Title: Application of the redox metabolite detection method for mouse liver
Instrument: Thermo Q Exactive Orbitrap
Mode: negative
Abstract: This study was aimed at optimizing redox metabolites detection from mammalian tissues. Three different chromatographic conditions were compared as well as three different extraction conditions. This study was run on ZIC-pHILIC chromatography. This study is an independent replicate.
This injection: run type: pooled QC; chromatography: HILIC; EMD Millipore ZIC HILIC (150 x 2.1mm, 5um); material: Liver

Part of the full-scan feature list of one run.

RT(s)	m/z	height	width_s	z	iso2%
207	212.965	4.4e4	12	-	-
207	283.256	3.3e4	4	-	-
207	472.914	3.2e4	3	-	-
209	822.914	3.0e5	12	-	-
209	117.019	1.8e5	112	-	-
209	71.014	5.2e4	19	-	-
209	291.949	3.3e4	4	-	-
210	278.983	2.6e4	6	-	-
210	230.947	1.2e5	16	-	-
210	185.960	1.1e5	15	-	-
210	128.964	8.2e4	15	-	-
210	92.014	5.8e4	15	-	-
212	418.942	4.5e4	7	-	-
212	89.024	3.2e5	34	-	-
212	137.036	1.4e5	16	-	-
212	257.873	6.8e4	6	-	-
213	394.930	3.0e5	4	-	-
213	432.921	1.3e5	10	-	-
213	242.221	1.3e5	6	-	-
213	618.956	7.5e4	7	-	-
213	258.091	7.4e4	4	-	-
213	335.135	7.2e4	9	-	-
215	461.982	3.8e4	7	-	-
215	95.980	1.9e5	115	-	-
215	307.003	1.4e5	6	-	-
215	662.125	1.1e5	7	-	-
215	323.981	7.7e4	7	-	-
216	93.035	2.1e5	154	-	-
216	417.951	1.4e5	3	-	-
218	343.967	1.8e5	10	-	-
219	494.890	3.2e5	3	-	-
219	307.002	2.5e5	13	-	-
219	173.007	2.2e5	9	-	-
219	529.964	1.6e5	7	-	-
220	395.053	1.2e5	9	-	-
221	87.995	3.2e5	9	-	-
221	395.180	2.6e5	4	-	-
221	531.943	2.1e5	19	-	-
221	372.957	2.0e5	7	-	-
221	293.178	1.5e5	6	-	-
221	260.969	1.5e5	3	-	-
222	153.989	1.9e5	12	-	-
222	246.985	1.8e5	6	-	-
223	394.758	2.7e5	9	-	-
224	257.935	3.5e5	11	-	-
224	262.977	3.2e5	8	-	-
229	395.995	3.1e5	6	-	-
231	261.511	3.5e5	25	-	-
237	395.995	3.0e5	7	-	-
239	395.007	2.9e5	6	-	-
241	394.755	2.7e5	6	-	-
241	259.965	2.7e5	4	-	-
243	229.016	3.5e5	6	-	-
243	306.967	3.0e5	7	-	-
243	87.045	2.2e5	154	-	-
244	531.943	3.6e5	14	-	-
244	228.008	1.7e5	4	-	-
244	284.268	1.4e5	4	-	-
244	494.892	1.3e5	4	-	-
245	339.200	3.3e5	9	-	-
246	165.019	2.5e5	6	-	-
246	395.015	2.1e5	4	-	-
246	196.984	1.9e5	6	-	-
246	432.921	1.6e5	4	-	-
246	322.988	1.1e5	4	-	-
247	834.905	2.3e5	18	-	-
247	257.955	2.0e5	6	-	-
247	326.188	1.9e5	6	-	-
247	307.003	1.5e5	4	-	-
247	689.156	1.4e5	6	-	-
247	205.160	1.2e5	170	-	-
247	261.150	1.2e5	3	-	-
249	76.970	2.8e5	30	-	-
249	721.160	1.5e5	13	-	-
249	254.698	1.0e5	3	-	-
249	257.868	5.3e4	6	-	-
250	395.008	2.3e5	6	-	-
250	395.176	1.2e5	8	-	-
250	135.945	9.3e4	6	-	-
250	122.025	8.0e4	176	-	-
250	280.236	7.6e4	51	-	-
250	395.047	5.8e4	6	-	-
250	266.151	5.5e4	8	-	-
250	663.120	5.2e4	4	-	-
252	233.155	1.9e5	197	-	-
252	297.153	1.5e5	68	-	-
252	249.063	1.1e5	10	-	-
252	254.221	1.1e5	36	-	-
252	239.060	9.1e4	25	-	-
252	161.009	8.8e4	24	-	-
252	257.873	8.4e4	6	-	-
252	707.145	8.3e4	19	-	-
252	197.480	7.4e4	6	-	-
252	208.029	6.2e4	7	-	-
252	258.967	5.9e4	4	-	-
252	363.573	4.5e4	6	-	-
252	367.358	3.7e4	7	-	-
253	662.125	8.0e4	12	-	-
253	693.129	3.9e4	7	-	-
253	481.972	3.0e4	18	-	-
